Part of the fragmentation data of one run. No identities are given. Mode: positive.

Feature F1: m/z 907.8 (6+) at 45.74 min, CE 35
761.7 38% | 817.3 14% | 825.7 25% | 880.4 100% | 963.8 26% | 981.2 14% | 995.8 25% | 1038.7 20% | 1045.3 19% | 1076.5 19% | 1109.5 14% | 1119.0 34% | 1173.8 23% | 1211.5 15%

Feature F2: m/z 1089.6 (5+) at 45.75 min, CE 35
907.0 30% | 909.2 16% | 1038.6 16% | 1045.4 16% | 1173.3 20% | 1211.2 23% | 1225.9 22% | 1308.3 30% | 1327.3 14% | 1360.1 37% | 1884.5 17% | 1953.7 25% | 1981.0 100% | 1985.8 34%

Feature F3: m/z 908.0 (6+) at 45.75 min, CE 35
733.2 24% | 761.7 100% | 880.1 43% | 889.8 21% | 928.6 58% | 1042.6 44% | 1043.6 26% | 1076.2 20% | 1118.8 23% | 1155.7 46% | 1156.7 23% | 1915.3 23% | 1972.5 20% | 1978.6 37%

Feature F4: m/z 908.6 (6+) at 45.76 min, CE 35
733.2 20% | 761.9 45% | 807.5 22% | 825.8 32% | 839.5 20% | 880.5 100% | 995.7 27% | 1038.6 23% | 1045.9 21% | 1119.2 45% | 1173.4 37% | 1211.3 25% | 1962.5 33% | 1988.6 31%

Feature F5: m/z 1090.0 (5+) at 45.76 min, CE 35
907.2 82% | 1076.3 40% | 1119.0 43% | 1194.0 32% | 1211.1 50% | 1211.8 40% | 1225.9 75% | 1308.3 44% | 1327.5 34% | 1360.2 95% | 1361.1 32% | 1964.8 100% | 1979.6 51% | 1993.5 46%

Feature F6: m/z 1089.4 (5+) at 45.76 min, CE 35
907.0 58% | 909.0 45% | 963.7 43% | 1045.3 47% | 1076.2 46% | 1173.3 58% | 1193.8 47% | 1210.9 71% | 1225.4 44% | 1265.4 38% | 1308.2 100% | 1327.0 41% | 1359.7 40% | 1360.3 67%

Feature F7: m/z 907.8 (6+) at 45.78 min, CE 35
761.7 56% | 825.8 32% | 880.4 100% | 949.4 28% | 963.8 26% | 981.5 22% | 995.8 45% | 1038.7 26% | 1045.2 22% | 1076.3 24% | 1118.7 30% | 1119.4 25% | 1173.4 42% | 1211.2 29%

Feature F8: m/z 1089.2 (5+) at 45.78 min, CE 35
907.0 29% | 907.7 26% | 1045.4 30% | 1076.1 29% | 1118.8 28% | 1173.4 35% | 1193.9 36% | 1225.9 50% | 1308.1 48% | 1359.8 30% | 1360.5 37% | 1976.1 83% | 1992.7 34% | 1996.1 100%

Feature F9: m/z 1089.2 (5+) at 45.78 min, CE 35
907.2 51% | 963.8 29% | 1045.3 37% | 1076.3 29% | 1211.1 38% | 1225.9 33% | 1308.1 37% | 1308.9 31% | 1360.0 39% | 1361.0 29% | 1978.2 42% | 1984.1 100% | 1987.7 25% | 1997.2 69%

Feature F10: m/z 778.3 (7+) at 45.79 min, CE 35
704.5 70% | 727.1 49% | 733.2 57% | 759.7 56% | 761.5 53% | 825.8 57% | 839.6 52% | 880.2 100% | 907.3 79% | 908.5 72% | 1119.1 48% | 1919.9 73% | 1991.3 81% | 1997.3 54%

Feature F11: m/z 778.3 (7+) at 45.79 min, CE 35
647.4 40% | 761.6 25% | 796.7 15% | 826.0 14% | 880.5 31% | 1948.9 14% | 1950.3 15% | 1953.7 45% | 1970.5 41% | 1983.0 24% | 1985.4 100% | 1990.4 40% | 1991.0 30% | 1993.4 29%

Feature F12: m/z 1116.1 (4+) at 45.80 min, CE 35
828.9 15% | 879.6 12% | 888.1 39% | 888.8 13% | 896.9 100% | 1025.9 18% | 1047.6 21% | 1050.8 36% | 1319.5 16% | 1344.3 57% | 1345.0 78% | 1774.9 23% | 1775.9 13% | 1915.9 11%

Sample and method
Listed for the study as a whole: food metagenome, blank sample
Mass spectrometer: LTQ-FT (Thermo Fisher Scientific)
Sample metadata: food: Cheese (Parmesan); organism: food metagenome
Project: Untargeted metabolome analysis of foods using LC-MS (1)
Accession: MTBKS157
